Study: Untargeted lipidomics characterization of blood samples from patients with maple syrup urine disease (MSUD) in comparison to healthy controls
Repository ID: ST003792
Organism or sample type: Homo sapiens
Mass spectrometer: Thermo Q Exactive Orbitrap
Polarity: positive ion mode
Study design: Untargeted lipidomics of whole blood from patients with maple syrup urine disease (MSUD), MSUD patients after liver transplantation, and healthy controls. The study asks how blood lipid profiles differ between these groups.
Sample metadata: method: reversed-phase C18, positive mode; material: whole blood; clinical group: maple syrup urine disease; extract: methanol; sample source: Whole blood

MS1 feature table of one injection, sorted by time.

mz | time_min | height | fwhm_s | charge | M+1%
530.9811 | 3.12 | 7.6e4 | 42 | - | -
895.6970 | 3.14 | 1.1e5 | 5 | - | -
477.3680 | 3.14 | 1.1e5 | 10 | - | -
350.3258 | 3.14 | 9.2e4 | 52 | - | -
742.5362 | 3.14 | 8.3e4 | 32 | - | -
368.4247 | 3.14 | 7.4e4 | 31 | - | -
658.5082 | 3.16 | 2.0e5 | 43 | 1 | 33
571.4603 | 3.16 | 9.9e4 | 114 | - | -
300.9460 | 3.16 | 9.0e4 | 59 | - | -
464.9522 | 3.16 | 8.2e4 | 53 | - | -
448.9778 | 3.18 | 9.8e4 | 48 | - | -
615.4859 | 3.18 | 8.6e4 | 53 | - | -
726.5714 | 3.18 | 8.0e4 | 35 | - | -
664.6221 | 3.21 | 1.4e5 | 8 | - | -
327.0078 | 3.21 | 9.7e4 | 120 | - | -
211.1327 | 3.21 | 6.0e4 | 27 | - | -
904.7572 | 3.23 | 1.4e5 | 8 | - | -
341.3045 | 3.23 | 1.3e5 | 15 | - | -
274.2737 | 3.23 | 6.8e4 | 67 | - | -
301.2370 | 3.23 | 4.9e4 | 24 | - | -
429.2396 | 3.25 | 1.1e5 | 27 | - | -
260.1166 | 3.25 | 1.1e5 | 28 | - | -
450.3574 | 3.25 | 9.9e4 | 37 | - | -
740.5211 | 3.25 | 9.3e4 | 33 | - | -
550.4672 | 3.25 | 8.8e4 | 50 | - | -
682.6726 | 3.25 | 8.5e4 | 6 | - | -
366.9751 | 3.25 | 6.8e4 | 55 | - | -
227.2005 | 3.25 | 6.2e4 | 95 | - | -
199.0010 | 3.25 | 4.7e4 | 19 | - | -
205.0858 | 3.25 | 4.3e4 | 21 | - | -
723.7316 | 3.27 | 2.0e5 | 6 | - | -
464.3730 | 3.27 | 1.8e5 | 14 | - | -
217.1042 | 3.27 | 1.3e5 | 9 | - | -
200.0591 | 3.27 | 9.9e4 | 52 | - | -
790.5883 | 3.27 | 8.2e4 | 100 | - | -
342.3362 | 3.27 | 7.3e4 | 29 | - | -
444.4043 | 3.27 | 5.0e4 | 17 | - | -
674.6074 | 3.29 | 1.6e5 | 5 | - | -
607.5654 | 3.29 | 1.2e5 | 6 | - | -
269.1857 | 3.29 | 9.9e4 | 103 | - | -
